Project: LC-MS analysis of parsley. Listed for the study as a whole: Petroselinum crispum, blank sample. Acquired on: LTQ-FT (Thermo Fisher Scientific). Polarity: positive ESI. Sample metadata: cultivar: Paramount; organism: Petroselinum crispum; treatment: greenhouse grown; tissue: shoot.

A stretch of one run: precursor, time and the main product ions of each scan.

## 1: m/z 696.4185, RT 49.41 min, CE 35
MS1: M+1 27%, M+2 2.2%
662.1163 383
661.1238 999
660.4396 144
542.9885 94
411.0969 101
366.9961 157
322.9689 121
317.1162 100
278.9040 216
234.9793 301

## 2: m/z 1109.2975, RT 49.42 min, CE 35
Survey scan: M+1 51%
1015.0642 789
785.2172 999

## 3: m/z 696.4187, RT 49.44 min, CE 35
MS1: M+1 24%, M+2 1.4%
661.0891 999
660.3770 115
542.9044 66
499.0168 40
455.0524 96
411.0318 124
367.0242 136
322.8983 121
278.9680 168
234.9543 245

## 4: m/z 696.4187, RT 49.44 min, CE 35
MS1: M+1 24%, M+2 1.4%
662.1769 929
661.1480 999
660.5317 209
412.0022 106
410.9205 162
367.2509 164
323.0367 167
317.1774 163
278.9343 265
234.9219 348

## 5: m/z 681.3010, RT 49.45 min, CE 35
648.2864 42
595.1312 52
549.0938 492
463.0724 35
301.0998 999
286.0708 85

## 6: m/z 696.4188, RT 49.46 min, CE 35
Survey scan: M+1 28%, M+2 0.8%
662.0715 309
661.1431 999
660.5036 117
542.9575 67
454.9598 69
410.9781 114
366.9558 154
322.8913 124
278.9520 208
234.9261 260

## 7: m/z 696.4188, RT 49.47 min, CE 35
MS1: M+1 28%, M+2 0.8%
663.2270 999
662.2536 595
369.1174 88
367.0746 84
323.0652 88
279.9387 105
278.9476 122
237.0594 125
235.9849 129
235.0322 137

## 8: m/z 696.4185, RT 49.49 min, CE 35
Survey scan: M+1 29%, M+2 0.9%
680.0792 69
663.0117 999
545.0681 62
455.1113 99
411.4762 86
368.1221 65
318.0724 96
317.2222 56
279.2354 63
236.8723 86

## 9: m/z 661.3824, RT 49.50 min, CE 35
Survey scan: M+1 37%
645.9155 354
643.6631 304
633.5097 285
629.1503 999
567.9256 324
529.3087 350
508.1328 385
397.2705 235
364.3726 246
359.0955 335

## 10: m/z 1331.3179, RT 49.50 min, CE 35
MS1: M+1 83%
820.4115 931
801.1852 999

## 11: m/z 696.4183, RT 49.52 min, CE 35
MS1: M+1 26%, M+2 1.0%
663.1546 999
662.0039 71
412.0749 48
369.2013 50
324.9451 46
280.9015 46
280.1772 77
279.1270 92
236.9591 108
234.9006 121

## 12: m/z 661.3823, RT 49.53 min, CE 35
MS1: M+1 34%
646.2555 379
643.3420 260
629.0839 999
616.3398 642
594.9714 359
450.1942 528
441.1765 334
350.3588 602
315.3730 641
279.3191 322
